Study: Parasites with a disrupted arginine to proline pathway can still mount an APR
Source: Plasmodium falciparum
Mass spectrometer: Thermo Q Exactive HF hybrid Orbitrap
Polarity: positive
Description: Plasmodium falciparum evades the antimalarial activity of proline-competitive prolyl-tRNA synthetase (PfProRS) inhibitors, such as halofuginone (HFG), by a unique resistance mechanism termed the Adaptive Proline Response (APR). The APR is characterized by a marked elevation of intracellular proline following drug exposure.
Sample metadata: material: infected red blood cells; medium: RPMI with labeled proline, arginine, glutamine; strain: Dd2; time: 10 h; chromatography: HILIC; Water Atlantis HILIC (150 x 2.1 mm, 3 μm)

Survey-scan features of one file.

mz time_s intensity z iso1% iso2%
74.096 543 1.6e6 - - -
143.997 543 1.3e6 1 4 -
132.121 543 4.6e5 - - -
187.225 544 1.4e6 - - -
138.055 544 1.1e6 1 7 -
147.121 544 8.9e5 1 5 -
156.042 544 3.5e6 - - -
84.960 544 3.3e6 - - -
141.000 544 6.6e5 - - -
158.027 545 1.8e6 - - -
147.121 545 8.9e5 - - -
140.068 545 8.4e5 - - -
124.087 545 8.1e5 - - -
130.159 545 7.8e5 - - -
84.960 545 3.0e6 1 1 -
143.997 546 1.2e6 - - -
158.027 546 2.0e6 - - -
187.225 546 1.3e6 - - -
143.997 547 1.1e6 - - -
158.040 547 1.0e6 1 9 -
84.960 548 3.2e6 - - -
119.083 548 7.8e5 - - -
158.027 548 2.1e6 - - -
119.083 548 7.7e5 - - -
132.121 548 9.5e5 - - -
344.090 548 7.4e5 1 16 -
152.947 548 6.6e5 - - -
74.096 549 1.6e6 - - -
273.121 549 2.8e6 - - -
235.165 550 1.4e6 - - -
119.083 550 1.4e6 1 4 -
84.960 551 3.0e6 - - -
158.027 551 2.7e6 - - -
216.085 551 1.8e6 1 11 -
231.116 551 1.0e6 1 14 -
141.000 551 8.9e5 1 8 -
74.096 551 1.5e6 - - -
124.087 551 8.9e5 - - -
187.225 552 1.4e6 - - -
146.980 552 4.6e5 - - -
157.046 552 6.1e5 - - -
100.076 553 3.6e6 - - -
124.087 553 8.5e5 - - -
184.985 554 4.3e5 - - -
187.225 554 1.3e6 - - -
104.107 554 5.1e5 - - -
216.085 555 1.3e6 - - -
141.000 555 7.5e5 - - -
84.960 555 2.7e6 - - -
187.225 555 1.3e6 - - -
375.223 555 8.5e5 - - -
124.087 555 8.4e5 - - -
141.000 556 6.9e5 - - -
144.982 556 8.0e5 - - -
100.075 556 3.5e6 - - -
124.087 556 7.9e5 - - -
197.173 556 5.5e5 - - -
74.096 557 1.6e6 - - -
84.960 557 2.6e6 - - -
141.000 557 7.1e5 - - -
104.107 557 4.7e5 - - -
156.042 557 3.3e6 - - -
140.068 557 1.2e6 - - -
141.000 558 7.5e5 - - -
216.085 559 1.5e6 - - -
176.122 559 6.1e5 - - -
100.075 559 3.6e6 - - -
157.170 559 1.8e6 - - -
124.087 559 8.5e5 - - -
144.982 559 7.3e5 - - -
146.117 560 1.3e6 - - -
141.000 560 7.7e5 - - -
295.201 560 4.6e5 - - -
74.096 561 1.4e6 - - -
145.105 561 1.5e6 - - -
176.116 561 6.6e5 - - -
156.077 561 9.8e5 - - -
194.154 561 4.2e5 - - -
176.122 561 2.5e6 1 6 59
261.071 561 5.1e5 - - -
199.101 562 2.5e6 1 7 -
215.075 562 1.5e6 1 7 10
375.212 562 1.2e6 1 12 -
176.116 562 8.2e5 - - -
130.097 562 5.6e5 1 6 -
221.083 562 4.0e5 - - -
132.102 562 2.2e6 - - -
132.102 563 3.0e6 1 7 -
167.013 563 2.8e6 - - -
145.099 563 4.0e5 - - -
84.960 563 1.8e6 - - -
166.084 563 1.6e6 - - -
146.108 563 4.1e5 - - -
100.076 564 3.6e6 - - -
74.096 564 1.5e6 - - -
166.084 565 2.6e6 1 7 -
309.178 565 1.8e6 1 17 -
177.122 565 1.6e6 - - -
199.101 565 1.4e6 - - -
130.159 565 7.5e5 - - -
145.099 565 6.0e5 1 12 -
182.058 565 1.6e6 1 7 9
158.027 565 2.1e6 - - -
135.097 565 8.6e5 - - -
141.000 565 7.6e5 - - -
187.225 566 1.4e6 - - -
166.084 566 2.3e6 - - -
74.096 566 1.5e6 - - -
167.013 566 2.5e6 - - -
163.133 566 6.9e5 - - -
100.076 567 3.6e6 - - -
84.960 567 1.4e6 - - -
175.119 567 1.6e6 - - -
176.122 567 9.9e5 1 10 -
117.074 567 1.0e6 - - -
199.189 567 7.2e5 - - -
117.087 568 3.4e6 - - -
84.960 568 1.6e6 - - -
158.117 568 4.6e5 1 11 -
136.101 568 7.4e5 - - -
172.133 568 6.1e5 - - -
175.119 568 1.6e6 - - -
133.097 568 1.4e6 - - -
110.071 568 8.0e5 - - -
71.062 569 5.8e5 - - -
173.053 569 5.6e5 - - -
134.100 569 4.9e5 - - -
133.097 569 1.5e6 - - -
74.096 569 1.5e6 - - -
215.075 569 1.2e6 - - -
233.160 569 9.4e5 1 12 -
178.058 569 7.3e5 - - -
116.071 569 1.1e6 - - -
117.074 569 1.1e6 1 5 55
179.061 569 4.7e5 - - -
115.087 569 4.1e5 - - -
110.071 570 6.9e5 - - -
100.075 570 3.4e6 - - -
175.119 570 1.2e6 - - -
116.071 570 1.0e6 - - -
71.062 570 4.7e5 - - -
119.075 571 4.4e5 - - -
84.960 571 1.3e6 1 2 -
100.076 571 3.6e6 - - -
178.123 571 1.4e6 - - -
158.027 571 2.2e6 - - -
216.085 571 1.5e6 - - -
141.000 571 7.7e5 - - -
136.101 571 5.8e5 - - -
144.982 571 5.8e5 - - -
133.097 572 9.2e5 - - -
147.113 572 5.8e5 - - -
145.105 572 6.6e5 - - -
187.225 572 1.4e6 - - -
84.960 572 1.3e6 - - -
110.071 572 5.3e5 - - -
130.086 572 5.0e5 - - -
143.997 572 4.9e5 - - -
194.154 572 4.5e5 - - -
100.076 572 3.5e6 1 6 -
133.097 572 9.0e5 - - -
172.133 572 6.2e5 - - -
124.087 573 8.3e5 - - -
144.982 573 6.1e5 - - -
187.225 573 1.5e6 - - -
157.080 573 9.0e5 - - -
191.139 573 3.9e5 - - -
84.081 574 6.7e5 - - -
158.027 575 2.1e6 - - -
216.085 575 1.4e6 - - -
141.000 575 7.6e5 - - -
100.076 575 3.6e6 - - -
167.013 575 1.9e6 - - -
84.081 575 9.7e5 - - -
175.119 575 9.2e5 - - -
169.095 575 9.1e5 1 7 3
124.087 575 7.9e5 - - -
172.133 575 6.4e5 - - -
191.076 575 4.2e5 1 8 -
74.096 576 1.4e6 - - -
231.145 576 1.2e6 - - -
199.101 576 8.4e5 - - -
191.139 576 8.1e5 1 8 -
130.159 576 7.3e5 - - -
144.982 576 6.5e5 - - -
176.122 576 5.2e5 - - -
279.093 576 1.3e6 - - -
172.133 576 6.0e5 - - -
144.982 576 6.7e5 - - -
187.225 577 1.4e6 - - -
100.075 577 3.6e6 - - -
141.000 577 6.6e5 - - -
118.086 578 3.7e6 - - -
118.071 578 2.9e6 - - -
130.086 578 2.6e6 - - -
175.119 578 5.3e5 - - -
118.065 578 6.5e5 - - -
130.159 578 6.5e5 - - -
100.076 579 3.3e6 - - -
125.986 579 3.3e6 - - -
